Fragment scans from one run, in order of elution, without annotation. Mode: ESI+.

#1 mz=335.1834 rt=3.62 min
[100.032,11];[102.065,13];[106.079,11];[137.061,15];[153.087,12];[167.069,17];[179.033,13];[213.096,16];[216.111,11];[221.076,14];[235.099,15];[272.170,12];[333.170,13];[335.185,100]

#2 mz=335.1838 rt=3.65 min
[99.040,11];[122.038,10];[137.057,15];[165.066,9];[167.072,21];[182.085,12];[183.074,9];[206.095,10];[215.119,13];[221.093,9];[222.083,14];[237.111,9];[317.171,10];[335.182,100]

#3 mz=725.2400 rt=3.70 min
[105.070,30];[161.095,23];[211.141,15];[263.155,14];[265.140,15];[273.157,15];[291.159,19];[307.163,16];[328.219,15];[364.174,15];[367.206,27];[379.207,14];[383.137,19];[725.238,100]

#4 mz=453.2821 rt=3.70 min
[105.072,7];[133.028,6];[147.113,7];[152.076,7];[249.141,7];[251.156,6];[265.148,8];[433.248,10];[435.236,8];[435.270,20];[436.270,7];[437.264,7];[451.265,53];[453.280,100]

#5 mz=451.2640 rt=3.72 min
[107.083,10];[147.084,10];[184.074,12];[193.070,10];[207.101,13];[277.142,12];[335.150,16];[375.210,10];[393.197,10];[394.227,11];[433.259,17];[435.272,18];[449.239,31];[451.265,100]

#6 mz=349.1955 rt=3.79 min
[96.086,8];[109.072,8];[121.115,8];[143.071,8];[160.080,8];[167.101,12];[171.122,8];[175.113,8];[181.069,9];[195.097,10];[247.138,8];[333.201,8];[347.185,12];[349.198,100]

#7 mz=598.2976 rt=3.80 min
[105.071,4];[107.049,6];[125.000,21];[125.058,4];[131.050,5];[147.081,4];[167.069,9];[173.065,4];[181.052,5];[184.073,100];[185.076,7];[577.340,4];[595.344,10];[596.351,8]

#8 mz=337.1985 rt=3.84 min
[105.068,9];[131.056,6];[167.070,7];[173.128,6];[195.111,6];[234.082,6];[274.171,6];[279.153,6];[280.246,6];[308.106,6];[319.185,9];[335.135,6];[335.180,18];[337.199,100]

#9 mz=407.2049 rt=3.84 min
[135.079,16];[137.058,18];[143.086,14];[159.078,15];[207.101,16];[233.115,31];[235.094,16];[251.123,100];[265.146,15];[279.148,15];[293.135,30];[391.220,14];[405.189,15];[407.204,85]

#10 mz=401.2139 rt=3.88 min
[122.037,19];[147.041,17];[151.032,18];[163.036,17];[185.092,17];[211.074,18];[221.103,17];[245.089,17];[249.052,17];[329.193,37];[330.193,23];[331.211,23];[399.199,29];[401.214,100]

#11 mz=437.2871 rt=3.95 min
[135.079,13];[141.073,9];[167.075,10];[168.076,9];[178.135,10];[235.098,11];[271.140,9];[335.092,9];[363.213,12];[377.230,14];[400.289,9];[419.267,14];[435.238,100];[437.282,68]

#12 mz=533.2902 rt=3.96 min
[152.115,23];[197.114,22];[217.080,23];[223.095,22];[251.123,29];[293.168,29];[329.195,24];[335.183,46];[477.241,27];[477.288,22];[518.315,23];[519.307,22];[531.259,30];[533.288,100]

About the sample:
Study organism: Homo sapiens
Instrument: maXis
Study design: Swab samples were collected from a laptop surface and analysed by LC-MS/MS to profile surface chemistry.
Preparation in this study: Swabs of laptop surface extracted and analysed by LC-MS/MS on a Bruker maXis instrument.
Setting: laptop surface
Material: laptop surface swab
Project: laptop v3
